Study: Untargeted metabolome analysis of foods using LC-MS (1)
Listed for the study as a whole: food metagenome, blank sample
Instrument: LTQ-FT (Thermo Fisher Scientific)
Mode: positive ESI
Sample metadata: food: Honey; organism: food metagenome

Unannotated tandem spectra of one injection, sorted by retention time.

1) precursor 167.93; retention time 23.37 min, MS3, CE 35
95.943 [3] 97.880 [5] 107.973 [2] 109.899 [100]
122.008 [12] 123.975 [8] 124.909 [2] 125.952 [73]
126.993 [7] 137.941 [34] 140.039 [6] 149.953 [62]

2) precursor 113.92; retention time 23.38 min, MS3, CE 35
95.917 [100]

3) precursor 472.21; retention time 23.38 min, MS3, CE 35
166.016 [4] 264.196 [2] 292.178 [22] 310.146 [100]
436.307 [2] 454.277 [15]

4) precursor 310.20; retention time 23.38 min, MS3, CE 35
120.019 [4] 132.054 [5] 166.085 [14] 178.108 [5]
264.196 [24] 282.066 [20] 292.256 [100]

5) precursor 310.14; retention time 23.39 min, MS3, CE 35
120.041 [6] 166.080 [22] 178.030 [6] 264.159 [22]
282.169 [16] 292.209 [100]

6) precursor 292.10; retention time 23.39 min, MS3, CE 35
108.863 [6] 117.053 [4] 119.933 [65] 127.103 [5]
132.796 [5] 166.048 [6] 192.113 [100] 204.210 [3]
208.233 [4] 228.173 [23] 244.177 [13] 246.226 [30]
264.240 [35] 274.163 [55]

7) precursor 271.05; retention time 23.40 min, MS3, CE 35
81.033 [6] 98.794 [19] 102.403 [16] 110.926 [21]
120.981 [7] 126.688 [8] 131.117 [7] 142.787 [4]
150.823 [10] 154.850 [7] 159.008 [4] 162.828 [13]
164.974 [5] 173.039 [5] 177.336 [4] 181.154 [12]
183.063 [7] 186.945 [24] 190.730 [12] 192.157 [10]
193.038 [17] 195.199 [16] 196.744 [3] 204.986 [13]
207.169 [37] 211.122 [36] 213.011 [30] 215.185 [7]
225.056 [45] 229.100 [13] 235.125 [35] 241.194 [13]
243.213 [14] 253.077 [100] 254.046 [3]

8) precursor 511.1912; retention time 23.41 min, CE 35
331.278 [6] 475.201 [4] 493.216 [100]

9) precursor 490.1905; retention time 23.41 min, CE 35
166.023 [2] 310.211 [12] 328.100 [2] 454.242 [3]
472.220 [100]

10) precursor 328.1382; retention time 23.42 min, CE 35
292.172 [6] 310.152 [100]

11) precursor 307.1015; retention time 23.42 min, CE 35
96.947 [3] 126.940 [3] 144.991 [15] 153.103 [3]
162.982 [9] 168.919 [3] 185.098 [2] 187.177 [2]
198.942 [7] 202.992 [3] 207.069 [3] 210.989 [6]
225.099 [6] 228.930 [13] 235.052 [3] 241.045 [10]
243.126 [9] 246.265 [2] 247.213 [5] 252.971 [10]
259.001 [5] 260.097 [3] 260.998 [15] 270.993 [40]
275.849 [3] 277.139 [3] 278.885 [10] 289.056 [100]

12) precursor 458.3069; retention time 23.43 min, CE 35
141.862 [17] 157.065 [8] 157.940 [6] 175.006 [68]
185.049 [24] 211.153 [3] 214.092 [5] 229.201 [6]
239.005 [20] 240.139 [4] 257.273 [55] 274.328 [14]
278.301 [4] 284.105 [19] 370.350 [3] 395.295 [3]
398.256 [3] 413.393 [3] 416.280 [9] 423.495 [18]
424.445 [12] 440.314 [44] 441.462 [100]

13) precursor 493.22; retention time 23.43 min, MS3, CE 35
292.110 [3] 331.141 [100] 373.254 [12] 403.224 [2]
420.335 [3] 445.117 [4] 449.391 [2] 457.251 [9]
475.209 [24]

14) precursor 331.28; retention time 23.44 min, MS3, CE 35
158.828 [22] 171.252 [13] 181.043 [5] 197.007 [12]
198.358 [14] 213.343 [4] 215.375 [4] 221.700 [3]
225.185 [31] 225.988 [6] 228.148 [7] 232.063 [10]
239.043 [7] 240.019 [7] 242.955 [5] 251.380 [7]
257.163 [16] 258.250 [24] 270.423 [11] 283.306 [11]
285.241 [100] 286.145 [7]

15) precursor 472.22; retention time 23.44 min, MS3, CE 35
166.119 [4] 264.112 [2] 292.227 [19] 310.151 [100]
406.299 [2] 436.244 [3] 454.185 [19]

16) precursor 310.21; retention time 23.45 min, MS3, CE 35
119.999 [6] 132.113 [2] 165.999 [26] 178.041 [5]
220.054 [2] 244.276 [7] 264.141 [32] 282.183 [36]
292.170 [100]

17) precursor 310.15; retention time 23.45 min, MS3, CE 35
120.035 [4] 166.047 [19] 178.084 [6] 264.139 [23]
282.179 [18] 292.190 [100]

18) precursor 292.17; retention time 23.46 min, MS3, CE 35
96.701 [4] 116.949 [2] 119.993 [46] 128.983 [3]
146.254 [2] 158.050 [2] 166.051 [15] 176.359 [3]
192.199 [100] 198.155 [2] 204.082 [2] 215.070 [4]
220.263 [6] 228.170 [6] 232.078 [2] 243.991 [11]
246.055 [47] 261.980 [2] 264.137 [25] 273.978 [36]

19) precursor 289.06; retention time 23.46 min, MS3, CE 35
123.024 [4] 124.856 [10] 127.064 [13] 141.132 [6]
145.075 [8] 150.914 [6] 153.102 [5] 168.984 [12]
182.951 [3] 185.025 [4] 186.948 [3] 199.054 [13]
205.231 [4] 206.941 [3] 211.073 [10] 213.232 [4]
219.004 [4] 222.365 [5] 223.061 [7] 225.097 [8]
229.042 [6] 234.989 [16] 241.032 [15] 243.019 [6]
244.724 [6] 247.158 [15] 253.173 [44] 259.261 [8]
261.091 [45] 271.085 [100]

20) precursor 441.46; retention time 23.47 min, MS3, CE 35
142.312 [4] 157.937 [6] 166.071 [3] 185.028 [6]
196.198 [6] 211.060 [5] 212.129 [7] 212.843 [4]
229.139 [47] 239.081 [13] 257.299 [32] 268.232 [12]
271.479 [15] 278.017 [3] 279.220 [10] 296.449 [8]
311.276 [12] 324.646 [13] 325.304 [10] 326.283 [5]
328.274 [31] 336.375 [4] 337.649 [3] 339.008 [7]
342.395 [43] 363.442 [8] 369.589 [3] 379.089 [12]
395.568 [20] 396.530 [14] 406.371 [7] 413.518 [15]
423.485 [43] 424.284 [100]

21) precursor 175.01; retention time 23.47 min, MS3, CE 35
59.934 [10] 96.994 [5] 111.763 [2] 112.942 [7]
115.820 [23] 130.075 [20] 157.110 [100] 158.063 [74]

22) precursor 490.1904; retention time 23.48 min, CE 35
310.265 [12] 328.193 [2] 454.278 [3] 472.210 [100]

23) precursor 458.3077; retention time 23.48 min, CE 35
142.119 [8] 156.980 [6] 158.010 [11] 175.052 [59]
184.944 [25] 214.178 [3] 229.113 [6] 239.091 [19]
257.196 [61] 274.216 [9] 284.039 [11] 325.294 [2]
370.409 [5] 416.384 [7] 422.334 [3] 423.402 [29]
424.421 [9] 440.320 [30] 441.316 [100] 442.292 [7]

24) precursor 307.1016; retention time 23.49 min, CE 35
126.886 [5] 144.953 [18] 163.085 [4] 168.971 [2]
170.958 [2] 199.019 [5] 217.169 [3] 225.007 [2]
229.089 [7] 241.032 [8] 242.896 [6] 247.132 [5]
251.019 [2] 252.992 [11] 261.124 [11] 271.095 [40]
277.060 [2] 279.072 [5] 288.991 [100] 290.037 [3]
298.355 [3]

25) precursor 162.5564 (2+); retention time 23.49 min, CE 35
84.959 [3] 94.941 [2] 96.944 [5] 102.772 [4]
107.057 [2] 114.946 [8] 116.908 [84] 126.961 [17]
134.917 [12] 144.976 [100]

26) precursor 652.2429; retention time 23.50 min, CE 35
292.107 [3] 310.183 [9] 472.323 [24] 490.184 [8]
598.256 [2] 616.253 [17] 634.232 [100]

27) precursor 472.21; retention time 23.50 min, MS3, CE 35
166.084 [4] 264.202 [2] 292.140 [18] 310.196 [100]
406.223 [3] 436.268 [3] 454.209 [19]

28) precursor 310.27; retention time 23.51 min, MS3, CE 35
119.934 [5] 132.010 [4] 166.031 [14] 178.037 [9]
232.327 [2] 264.141 [23] 282.114 [14] 292.104 [100]

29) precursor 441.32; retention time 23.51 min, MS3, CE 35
166.205 [9] 211.247 [6] 228.177 [6] 229.240 [21]
249.058 [8] 257.106 [26] 267.052 [33] 283.139 [5]
321.373 [11] 325.454 [24] 328.180 [13] 339.292 [15]
342.257 [8] 343.957 [7] 396.170 [14] 398.532 [13]
405.863 [9] 423.348 [9] 424.468 [100]

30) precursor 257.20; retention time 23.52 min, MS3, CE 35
73.841 [4] 114.969 [4] 142.012 [100] 158.132 [17]
168.971 [4] 212.317 [10] 214.209 [26]

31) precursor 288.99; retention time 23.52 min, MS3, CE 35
145.113 [12] 149.143 [10] 157.127 [6] 169.060 [10]
173.072 [11] 179.256 [9] 182.827 [23] 197.040 [3]
200.900 [7] 210.892 [16] 217.235 [6] 219.121 [27]
225.128 [22] 226.887 [13] 229.230 [4] 231.220 [3]
235.319 [23] 240.641 [7] 243.228 [20] 245.107 [6]
247.106 [28] 253.034 [41] 260.949 [45] 271.022 [100]

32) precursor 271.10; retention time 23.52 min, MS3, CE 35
126.940 [13] 146.956 [11] 169.020 [8] 180.880 [14]
182.844 [19] 201.284 [10] 205.125 [19] 207.101 [32]
213.074 [13] 225.084 [100] 227.116 [18] 234.576 [17]
242.877 [39] 253.098 [75]

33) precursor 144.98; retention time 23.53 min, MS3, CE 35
60.821 [8] 70.954 [18] 81.078 [15] 84.944 [20]
85.596 [4] 86.777 [6] 98.879 [48] 103.981 [4]
109.053 [3] 114.904 [11] 126.952 [100]

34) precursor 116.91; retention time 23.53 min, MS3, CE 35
70.940 [51] 98.995 [100]

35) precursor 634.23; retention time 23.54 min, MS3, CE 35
292.369 [6] 310.214 [41] 406.296 [6] 436.300 [6]
454.266 [10] 472.262 [100] 490.303 [2] 568.208 [8]
580.234 [8] 598.229 [4] 616.186 [40]

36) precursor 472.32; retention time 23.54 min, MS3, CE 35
166.082 [3] 282.155 [3] 292.189 [11] 310.153 [100]
454.258 [10]

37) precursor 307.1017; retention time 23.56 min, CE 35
117.052 [4] 126.972 [7] 144.913 [27] 163.022 [8]
183.052 [3] 186.792 [2] 199.015 [8] 205.134 [2]
211.029 [3] 217.022 [3] 225.004 [4] 229.108 [10]
240.212 [2] 241.021 [8] 242.951 [6] 246.274 [3]
247.143 [2] 253.071 [9] 258.956 [3] 261.025 [9]
270.159 [3] 270.984 [40] 276.920 [3] 288.961 [100]

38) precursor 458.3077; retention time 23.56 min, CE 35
142.093 [9] 157.089 [8] 158.078 [8] 169.201 [3]
175.153 [45] 185.045 [16] 212.215 [3] 214.227 [3]
229.203 [3] 238.995 [14] 257.159 [63] 274.299 [12]
278.201 [3] 284.044 [10] 325.302 [3] 370.158 [3]
380.427 [2] 406.243 [2] 416.274 [6] 423.323 [22]
424.299 [10] 440.351 [32] 441.349 [100] 442.345 [5]

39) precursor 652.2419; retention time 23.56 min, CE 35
310.182 [5] 472.297 [27] 490.156 [4] 592.455 [2]
598.182 [3] 616.356 [14] 634.222 [100]

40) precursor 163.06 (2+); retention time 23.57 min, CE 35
84.913 [3] 96.863 [4] 106.971 [4] 114.884 [9]
116.864 [59] 126.875 [13] 134.892 [16] 144.865 [100]
